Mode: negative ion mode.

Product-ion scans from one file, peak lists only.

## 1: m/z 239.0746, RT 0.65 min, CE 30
1. 221.0650|999
2. 239.0750|839

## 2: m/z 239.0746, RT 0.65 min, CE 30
1. 72.3367|916
2. 96.8630|999

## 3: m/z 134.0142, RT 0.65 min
1. 129.0163|196
2. 134.0145|999

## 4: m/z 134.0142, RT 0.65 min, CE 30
1. 71.0114|189
2. 72.0148|498
3. 72.9905|53
4. 73.9941|43
5. 116.0041|999
6. 134.0150|206

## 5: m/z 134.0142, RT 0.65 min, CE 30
1. 71.0117|165
2. 72.0147|459
3. 72.9908|79
4. 73.9940|60
5. 90.0251|43
6. 96.8624|54
7. 116.0041|999
8. 134.0148|194

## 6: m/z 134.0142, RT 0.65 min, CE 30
1. 71.0116|161
2. 72.0150|410
3. 96.8622|123
4. 116.0041|999
5. 134.0156|226

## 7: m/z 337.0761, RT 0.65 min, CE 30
1. 277.0546|339
2. 337.0753|999

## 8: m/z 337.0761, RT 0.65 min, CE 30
1. 337.0753|999

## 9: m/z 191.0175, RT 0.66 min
1. 129.0163|56
2. 133.0116|999
3. 191.0175|395

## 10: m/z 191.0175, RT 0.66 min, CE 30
1. 85.0269|191
2. 87.0061|270
3. 111.0060|999
4. 129.0161|43
5. 191.0170|92

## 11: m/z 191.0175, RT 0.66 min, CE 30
1. 72.9906|41
2. 85.0268|244
3. 87.0061|170
4. 111.0059|999
5. 117.0164|73
6. 129.0164|67
7. 154.9955|85
8. 173.0059|91
9. 191.0173|93

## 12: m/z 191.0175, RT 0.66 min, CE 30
1. 85.0269|197
2. 87.0061|284
3. 111.0060|999
4. 191.0169|68
